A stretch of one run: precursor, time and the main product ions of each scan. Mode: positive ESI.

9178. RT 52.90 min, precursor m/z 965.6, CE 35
519.4 (65), 681.4 (999), 682.4 (46), 687.5 (384), 803.6 (80)

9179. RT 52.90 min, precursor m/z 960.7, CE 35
280.3 (230), 336.5 (228), 342.7 (184), 482.2 (287), 602.5 (232), 620.5 (315), 622.9 (207), 633.5 (193), 671.8 (215), 679.4 (237), 681.8 (189), 683.0 (655), 798.1 (195), 815.9 (181), 829.3 (296), 871.9 (245), 873.9 (222), 897.8 (206), 906.6 (219), 933.5 (231), 942.7 (291), 943.7 (999)

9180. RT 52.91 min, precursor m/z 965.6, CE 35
519.5 (61), 681.5 (999), 682.4 (331), 687.5 (388), 688.5 (122), 803.6 (70)

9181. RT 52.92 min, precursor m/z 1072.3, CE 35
419.4 (202), 496.5 (999), 497.4 (397), 536.8 (205), 585.7 (177), 743.4 (326), 751.8 (272), 771.5 (334), 791.5 (649), 792.7 (224), 800.1 (201), 819.4 (991), 837.5 (429), 838.4 (197), 956.1 (189), 957.5 (373), 958.5 (327), 959.7 (192), 985.5 (709), 986.5 (383), 987.8 (313), 1055.0 (195)

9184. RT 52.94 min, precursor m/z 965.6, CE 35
519.4 (79), 681.4 (999), 682.4 (42), 687.5 (402), 803.6 (89)

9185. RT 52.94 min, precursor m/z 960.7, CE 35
309.3 (527), 341.4 (485), 528.2 (401), 601.7 (709), 617.7 (688), 620.6 (358), 651.6 (538), 669.6 (568), 682.1 (475), 683.2 (454), 704.8 (458), 711.6 (409), 715.5 (475), 798.1 (414), 816.0 (364), 898.2 (748), 898.9 (482), 902.4 (403), 916.2 (477), 926.5 (999), 942.8 (444), 960.9 (400)

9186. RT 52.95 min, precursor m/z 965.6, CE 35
519.4 (60), 681.4 (999), 682.4 (293), 687.5 (392), 688.5 (119), 803.6 (70)

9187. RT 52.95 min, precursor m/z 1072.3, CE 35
419.7 (219), 496.4 (809), 497.4 (645), 537.2 (486), 585.2 (204), 705.5 (300), 723.4 (260), 791.7 (999), 792.7 (580), 809.7 (196), 819.5 (756), 837.4 (713), 838.3 (257), 912.0 (182), 956.0 (223), 957.7 (375), 985.4 (931), 986.6 (225), 1009.8 (270), 1013.6 (230), 1026.7 (274), 1036.8 (196)

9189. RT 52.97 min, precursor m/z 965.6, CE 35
519.4 (83), 525.5 (45), 681.4 (999), 682.4 (327), 687.5 (406), 688.5 (130), 803.7 (76), 804.8 (44)

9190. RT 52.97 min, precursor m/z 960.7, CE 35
499.4 (241), 563.9 (500), 601.8 (457), 619.2 (618), 649.5 (395), 657.6 (268), 665.4 (234), 679.5 (319), 681.4 (554), 682.6 (259), 789.6 (382), 797.5 (395), 839.8 (211), 847.9 (300), 873.0 (240), 899.7 (295), 914.9 (398), 925.1 (226), 929.9 (316), 937.2 (229), 942.1 (516), 942.9 (999)

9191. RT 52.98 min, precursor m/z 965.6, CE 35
519.4 (58), 681.4 (999), 682.4 (317), 687.5 (385), 688.5 (130), 803.7 (77), 804.6 (42)

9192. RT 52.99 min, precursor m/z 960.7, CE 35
519.0 (355), 591.5 (374), 623.4 (308), 629.6 (370), 631.3 (365), 681.8 (926), 683.6 (714), 689.9 (603), 693.4 (528), 756.5 (340), 761.8 (360), 785.6 (452), 803.0 (337), 853.1 (323), 859.8 (304), 871.9 (313), 879.6 (325), 898.7 (271), 917.5 (405), 944.0 (999), 944.9 (381), 960.8 (346)

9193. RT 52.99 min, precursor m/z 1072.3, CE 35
419.6 (410), 496.5 (811), 537.5 (493), 595.4 (447), 644.2 (577), 730.6 (449), 773.3 (443), 791.5 (513), 792.7 (864), 816.7 (503), 820.6 (711), 821.4 (886), 837.3 (438), 838.7 (815), 843.9 (512), 869.2 (482), 898.9 (694), 985.6 (474), 986.7 (523), 987.4 (494), 1037.3 (727), 1055.9 (999)

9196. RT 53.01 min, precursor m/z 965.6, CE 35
519.4 (64), 681.5 (999), 682.5 (48), 687.5 (368), 803.7 (80)

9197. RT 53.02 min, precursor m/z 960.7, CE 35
284.3 (366), 591.3 (405), 619.7 (667), 625.2 (547), 638.9 (484), 651.7 (403), 666.5 (314), 669.6 (328), 680.8 (440), 681.7 (304), 683.2 (929), 694.6 (445), 705.6 (549), 715.6 (646), 882.9 (446), 901.8 (836), 902.7 (797), 908.2 (711), 915.9 (579), 925.9 (427), 942.8 (999), 943.7 (549)

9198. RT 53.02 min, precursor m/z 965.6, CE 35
519.4 (62), 681.4 (999), 682.4 (314), 687.5 (382), 688.5 (125), 803.6 (74)

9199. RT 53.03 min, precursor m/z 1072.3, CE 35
386.3 (329), 391.5 (440), 422.4 (482), 429.1 (392), 496.3 (454), 698.7 (630), 724.5 (372), 727.3 (494), 779.9 (339), 780.7 (352), 792.4 (556), 795.5 (664), 810.6 (411), 838.4 (845), 987.0 (999), 987.6 (752), 995.7 (569), 1012.0 (600), 1013.1 (380), 1027.9 (460), 1034.9 (450), 1054.5 (790)

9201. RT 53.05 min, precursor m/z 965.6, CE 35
519.4 (70), 525.5 (42), 681.5 (999), 682.5 (347), 687.5 (410), 688.5 (131), 803.7 (74), 804.7 (46)

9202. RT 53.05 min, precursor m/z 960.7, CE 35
403.4 (268), 616.5 (316), 619.6 (857), 649.2 (218), 666.8 (339), 678.8 (438), 681.3 (999), 682.6 (282), 683.8 (211), 705.3 (291), 715.9 (214), 795.9 (267), 830.0 (296), 857.6 (451), 883.4 (303), 897.8 (454), 914.0 (211), 914.6 (594), 928.3 (497), 938.2 (229), 941.8 (804), 942.7 (523)

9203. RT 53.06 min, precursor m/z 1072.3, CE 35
469.4 (432), 496.5 (999), 497.4 (365), 509.3 (254), 525.5 (266), 557.4 (302), 782.9 (267), 791.3 (595), 801.7 (299), 809.4 (236), 814.1 (318), 820.2 (494), 837.6 (728), 838.5 (317), 885.2 (287), 1013.8 (254), 1025.9 (555), 1028.2 (309), 1036.4 (991), 1041.7 (272), 1054.2 (712), 1072.0 (585)

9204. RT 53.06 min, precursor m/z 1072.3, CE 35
354.8 (431), 356.2 (371), 497.4 (382), 534.3 (446), 559.2 (322), 591.2 (345), 708.3 (330), 716.8 (470), 751.5 (318), 791.7 (504), 795.5 (735), 820.5 (999), 837.4 (371), 838.2 (342), 845.6 (454), 941.1 (297), 986.5 (790), 987.2 (586), 997.3 (478), 1036.7 (328), 1037.6 (886), 1054.8 (722)

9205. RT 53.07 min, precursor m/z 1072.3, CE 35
355.1 (456), 389.5 (394), 449.4 (403), 563.7 (337), 571.5 (391), 651.5 (728), 659.6 (477), 695.5 (283), 713.6 (369), 773.6 (281), 775.7 (248), 795.7 (999), 811.9 (308), 818.7 (289), 821.4 (481), 845.7 (293), 857.7 (257), 931.4 (249), 1013.5 (417), 1037.7 (296), 1038.7 (909), 1055.7 (739)

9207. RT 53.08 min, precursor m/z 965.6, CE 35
519.5 (76), 681.5 (999), 682.5 (283), 687.5 (390), 688.5 (121), 803.7 (71), 804.6 (42)

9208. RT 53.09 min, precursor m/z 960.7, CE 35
352.5 (418), 554.5 (233), 581.3 (236), 592.8 (278), 601.7 (385), 605.8 (383), 619.0 (259), 633.6 (258), 634.3 (262), 655.6 (343), 703.5 (271), 749.1 (248), 749.8 (388), 758.6 (300), 787.7 (265), 802.7 (254), 885.9 (274), 886.9 (319), 914.6 (329), 926.5 (328), 941.9 (999), 942.6 (320)

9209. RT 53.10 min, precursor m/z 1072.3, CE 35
496.3 (553), 497.7 (321), 498.6 (180), 655.8 (214), 665.5 (196), 679.9 (190), 732.8 (428), 733.8 (216), 779.6 (248), 795.5 (384), 817.7 (330), 865.7 (243), 911.8 (268), 942.7 (446), 958.7 (248), 987.6 (450), 998.9 (271), 1009.9 (292), 1037.3 (581), 1045.6 (349), 1055.0 (999), 1056.1 (226)

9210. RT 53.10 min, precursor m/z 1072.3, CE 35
404.6 (289), 419.5 (320), 428.9 (449), 445.2 (197), 496.5 (795), 497.5 (999), 595.9 (271), 631.7 (222), 715.1 (323), 784.2 (200), 791.6 (255), 811.4 (347), 820.5 (214), 841.5 (239), 914.8 (254), 938.7 (210), 997.8 (297), 1012.1 (302), 1025.8 (202), 1036.7 (644), 1053.7 (360), 1054.7 (262)

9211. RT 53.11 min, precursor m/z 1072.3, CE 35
399.2 (160), 415.6 (186), 498.7 (308), 505.2 (296), 549.7 (243), 661.5 (184), 698.8 (160), 780.6 (192), 785.3 (261), 796.1 (999), 797.1 (215), 818.8 (388), 841.5 (256), 868.5 (203), 916.1 (266), 955.3 (220), 984.1 (282), 1002.6 (272), 1015.2 (412), 1027.7 (352), 1038.3 (651), 1039.5 (220)

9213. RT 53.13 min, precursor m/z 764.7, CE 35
596.7 (186), 597.6 (544), 598.6 (999), 599.5 (639), 600.6 (214), 601.5 (40)

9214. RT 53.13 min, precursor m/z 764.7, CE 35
447.5 (61), 464.5 (79), 500.8 (92), 511.7 (174), 533.5 (59), 569.5 (75), 579.5 (68), 580.8 (166), 581.6 (56), 597.6 (999), 598.6 (799), 599.6 (602), 611.4 (73), 620.2 (70), 653.4 (121), 702.5 (120), 705.5 (97), 712.5 (57), 719.8 (145), 720.8 (67), 722.9 (75), 747.5 (433)

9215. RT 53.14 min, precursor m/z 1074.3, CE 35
325.1 (437), 457.5 (334), 503.0 (653), 559.5 (482), 576.8 (579), 621.2 (346), 675.5 (510), 679.6 (344), 741.9 (360), 773.4 (543), 795.6 (617), 796.7 (383), 845.7 (393), 858.0 (630), 943.9 (380), 960.4 (438), 985.8 (357), 988.5 (565), 1038.3 (999), 1041.6 (459), 1056.0 (741), 1057.0 (660)

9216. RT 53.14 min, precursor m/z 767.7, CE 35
419.3 (52), 467.3 (42), 472.2 (64), 493.8 (45), 497.4 (48), 505.2 (71), 507.7 (101), 509.6 (81), 544.6 (54), 547.7 (42), 581.7 (79), 586.8 (48), 599.5 (999), 600.6 (758), 601.6 (279), 602.6 (57), 655.7 (229), 680.3 (68), 693.6 (42), 721.7 (149), 749.7 (249), 750.6 (44)

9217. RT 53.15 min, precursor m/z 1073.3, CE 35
347.4 (193), 355.2 (999), 496.2 (264), 503.3 (215), 534.4 (201), 632.4 (175), 651.6 (206), 734.7 (167), 749.8 (237), 779.6 (207), 817.7 (458), 840.3 (207), 847.6 (220), 887.6 (301), 900.9 (254), 942.8 (172), 985.5 (226), 1010.7 (212), 1036.7 (367), 1037.8 (823), 1054.8 (522), 1055.9 (605)

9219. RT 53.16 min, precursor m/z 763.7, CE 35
595.5 (155), 596.6 (557), 597.6 (999), 598.6 (725), 599.5 (295), 600.5 (63)

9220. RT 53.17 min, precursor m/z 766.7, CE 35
486.5 (58), 502.8 (56), 513.6 (92), 571.4 (53), 581.7 (103), 592.6 (56), 598.5 (999), 599.5 (753), 600.7 (268), 601.7 (140), 602.5 (59), 633.8 (68), 661.5 (200), 667.7 (52), 679.4 (258), 703.5 (54), 704.2 (70), 720.4 (74), 721.6 (92), 730.9 (76), 748.5 (326), 749.3 (59)

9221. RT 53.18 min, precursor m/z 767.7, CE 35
321.5 (40), 563.1 (45), 581.7 (79), 583.6 (109), 599.4 (659), 600.7 (999), 602.1 (107), 609.4 (49), 667.4 (49), 678.6 (90), 680.4 (70), 722.4 (42), 749.5 (189), 750.5 (87)

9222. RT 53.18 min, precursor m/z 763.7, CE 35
507.4 (43), 508.5 (41), 511.4 (44), 521.4 (54), 578.5 (98), 579.7 (89), 580.6 (67), 595.8 (551), 596.7 (914), 597.7 (999), 598.6 (641), 599.6 (119), 701.6 (40), 719.0 (73), 719.7 (50), 745.8 (112), 746.7 (135)

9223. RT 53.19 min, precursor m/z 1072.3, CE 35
341.0 (233), 354.1 (312), 363.5 (301), 533.3 (306), 631.6 (312), 664.2 (271), 712.4 (275), 727.2 (378), 762.5 (495), 795.5 (408), 797.7 (245), 828.7 (284), 910.8 (262), 953.8 (446), 987.1 (232), 1013.4 (512), 1024.3 (312), 1038.0 (999), 1041.7 (275), 1055.8 (237), 1056.6 (320), 1057.3 (387)

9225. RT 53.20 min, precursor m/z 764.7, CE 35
596.6 (165), 597.7 (904), 598.6 (999), 599.5 (769), 600.5 (311), 601.5 (49)

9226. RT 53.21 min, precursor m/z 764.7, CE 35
430.3 (69), 503.4 (192), 505.1 (122), 505.7 (104), 519.6 (72), 521.3 (113), 569.2 (70), 579.7 (113), 590.5 (73), 597.5 (774), 598.5 (999), 599.5 (578), 600.6 (162), 601.6 (137), 639.7 (97), 653.4 (134), 684.5 (136), 705.7 (78), 719.6 (98), 721.8 (93), 747.7 (141), 748.5 (80)

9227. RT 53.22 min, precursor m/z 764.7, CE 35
507.4 (64), 578.7 (67), 579.8 (50), 595.4 (325), 596.5 (821), 597.6 (999), 598.6 (486), 599.6 (128), 607.6 (43), 683.6 (47), 701.7 (75), 718.6 (41), 719.5 (47), 745.7 (100), 746.6 (197)

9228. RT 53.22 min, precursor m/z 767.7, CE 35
431.3 (66), 479.3 (52), 505.8 (50), 506.5 (54), 507.5 (61), 579.4 (75), 581.8 (85), 582.7 (95), 585.6 (73), 599.5 (999), 600.5 (695), 601.6 (161), 602.4 (58), 626.3 (49), 637.7 (45), 655.4 (52), 680.2 (63), 711.1 (81), 722.0 (108), 731.8 (55), 749.6 (318), 750.5 (95)

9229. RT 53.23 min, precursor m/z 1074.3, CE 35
333.7 (329), 426.4 (656), 515.2 (308), 587.7 (325), 671.5 (322), 695.4 (414), 737.4 (295), 746.4 (366), 749.8 (303), 779.6 (594), 792.2 (423), 830.4 (325), 907.3 (346), 916.8 (291), 982.7 (282), 1003.0 (439), 1014.0 (891), 1028.6 (541), 1037.8 (738), 1038.6 (999), 1055.7 (415), 1056.7 (719)

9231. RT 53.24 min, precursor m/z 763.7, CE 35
595.7 (125), 596.7 (657), 597.6 (999), 598.6 (835), 599.6 (351), 600.6 (64)

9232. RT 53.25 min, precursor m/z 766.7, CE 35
437.5 (40), 470.3 (54), 504.3 (57), 505.2 (41), 523.3 (90), 542.4 (45), 581.9 (48), 583.8 (84), 585.8 (76), 598.5 (999), 599.5 (921), 600.5 (324), 601.6 (90), 619.5 (83), 657.3 (49), 661.4 (63), 679.5 (111), 721.4 (281), 748.6 (276), 749.5 (70), 766.7 (40)

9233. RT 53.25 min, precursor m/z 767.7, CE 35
493.0 (86), 504.6 (73), 506.4 (66), 507.5 (68), 514.7 (89), 533.4 (82), 575.6 (76), 579.7 (84), 581.6 (180), 595.5 (55), 599.6 (927), 600.6 (999), 601.6 (359), 602.7 (84), 609.6 (91), 615.4 (59), 655.1 (65), 680.5 (169), 704.4 (75), 722.0 (57), 749.7 (360), 750.6 (179)

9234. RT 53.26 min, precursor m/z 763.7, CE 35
469.2 (42), 506.7 (56), 507.5 (103), 579.6 (48), 581.6 (41), 589.7 (41), 595.7 (441), 596.6 (999), 597.6 (886), 598.6 (458), 599.7 (138), 683.2 (52), 701.2 (96), 704.6 (45), 745.9 (80), 746.7 (84), 747.5 (47)

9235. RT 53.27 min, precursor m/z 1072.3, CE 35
419.3 (376), 469.1 (397), 479.6 (640), 496.3 (999), 497.5 (648), 558.5 (253), 569.4 (243), 623.6 (470), 772.8 (280), 790.6 (252), 793.8 (290), 797.6 (276), 821.5 (377), 941.2 (256), 953.6 (280), 957.5 (319), 1025.0 (452), 1026.2 (548), 1035.9 (314), 1039.6 (313), 1045.0 (264), 1053.6 (856)

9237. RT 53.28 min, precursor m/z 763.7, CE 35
595.6 (154), 596.6 (603), 597.6 (999), 598.5 (805), 599.5 (298), 600.6 (65)

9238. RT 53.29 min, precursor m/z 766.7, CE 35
313.8 (45), 392.6 (56), 503.9 (60), 504.5 (65), 542.0 (54), 581.6 (97), 582.8 (67), 597.9 (150), 598.6 (873), 599.6 (999), 600.7 (479), 601.6 (112), 661.3 (89), 679.5 (55), 685.7 (90), 699.6 (51), 703.6 (175), 721.1 (337), 721.8 (49), 731.6 (76), 748.6 (184), 749.5 (119)

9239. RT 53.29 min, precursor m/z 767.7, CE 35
315.3 (50), 363.3 (57), 494.5 (50), 539.5 (41), 541.7 (42), 565.6 (51), 581.7 (55), 582.4 (100), 583.6 (99), 599.5 (999), 600.5 (796), 601.8 (156), 602.9 (44), 604.3 (45), 647.9 (45), 693.2 (79), 709.3 (44), 721.2 (69), 722.2 (170), 749.6 (107)

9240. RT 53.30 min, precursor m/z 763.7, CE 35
506.8 (64), 578.6 (76), 579.6 (65), 595.5 (287), 596.5 (810), 597.6 (999), 598.6 (519), 599.6 (118), 683.3 (57), 719.0 (73), 745.7 (74), 746.6 (90), 747.5 (50)

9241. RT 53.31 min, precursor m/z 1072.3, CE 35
340.0 (288), 491.7 (215), 533.4 (204), 615.8 (207), 672.5 (234), 744.4 (605), 751.0 (295), 757.6 (279), 767.1 (498), 779.8 (321), 789.6 (216), 817.5 (256), 824.3 (264), 838.9 (227), 853.7 (200), 942.1 (222), 994.6 (295), 997.9 (501), 1026.3 (999), 1037.6 (487), 1054.9 (397), 1056.1 (389)

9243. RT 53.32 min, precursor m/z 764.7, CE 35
596.6 (184), 597.6 (607), 598.6 (999), 599.5 (623), 600.6 (211)

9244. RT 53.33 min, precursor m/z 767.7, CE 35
319.3 (48), 361.3 (54), 366.3 (62), 462.2 (43), 504.5 (49), 581.5 (64), 583.8 (114), 585.5 (80), 592.8 (45), 599.6 (999), 600.5 (733), 601.6 (275), 603.7 (48), 637.5 (44), 655.7 (129), 662.0 (69), 665.6 (51), 680.5 (108), 707.4 (94), 722.3 (143), 749.7 (248), 751.1 (95)

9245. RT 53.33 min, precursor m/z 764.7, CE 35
471.5 (52), 491.4 (69), 503.7 (56), 509.7 (71), 517.6 (56), 545.5 (56), 554.6 (50), 579.6 (151), 590.8 (59), 597.5 (616), 598.5 (999), 599.6 (466), 600.6 (131), 601.6 (65), 608.9 (50), 651.4 (46), 653.7 (74), 687.7 (61), 705.5 (114), 719.4 (48), 747.4 (391), 748.9 (120)

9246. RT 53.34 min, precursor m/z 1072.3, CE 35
340.1 (238), 355.1 (219), 356.1 (172), 430.0 (186), 445.2 (175), 496.8 (436), 498.5 (256), 509.8 (154), 513.5 (154), 533.2 (156), 762.3 (191), 779.7 (392), 795.5 (199), 816.6 (229), 829.0 (168), 839.6 (270), 872.7 (201), 882.6 (270), 905.7 (164), 992.0 (144), 995.8 (176), 1037.4 (999)

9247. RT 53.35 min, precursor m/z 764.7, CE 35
507.5 (45), 578.6 (116), 579.7 (77), 580.8 (57), 595.6 (452), 596.6 (949), 597.6 (999), 598.6 (282), 599.5 (49), 683.4 (57), 719.3 (76), 745.5 (91), 746.6 (143)

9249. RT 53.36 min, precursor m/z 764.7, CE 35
596.5 (203), 597.7 (883), 598.6 (999), 599.5 (760), 600.6 (248), 601.7 (43)

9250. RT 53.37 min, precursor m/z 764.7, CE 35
309.6 (58), 341.5 (57), 423.5 (89), 433.3 (58), 481.6 (83), 542.4 (64), 580.7 (91), 581.7 (99), 583.7 (63), 597.5 (916), 598.5 (999), 599.6 (636), 600.5 (130), 647.5 (62), 663.6 (56), 679.6 (53), 716.6 (58), 720.1 (213), 730.5 (103), 747.2 (80), 747.9 (137), 748.8 (54)

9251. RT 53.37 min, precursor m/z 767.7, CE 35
261.4 (59), 405.3 (60), 463.3 (51), 473.3 (65), 491.8 (75), 493.6 (49), 494.7 (48), 505.6 (76), 507.7 (58), 581.5 (48), 582.9 (76), 584.5 (65), 599.5 (705), 600.6 (999), 601.7 (189), 669.7 (66), 680.4 (74), 704.5 (73), 707.1 (46), 722.4 (249), 749.5 (111), 750.2 (47)

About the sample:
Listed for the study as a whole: Medicago truncatula, blank sample
Acquired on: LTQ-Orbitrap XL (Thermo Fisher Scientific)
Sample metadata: organism: Medicago truncatula; treatment: 13C-labeled; cultivar: Jemalong A17
Project: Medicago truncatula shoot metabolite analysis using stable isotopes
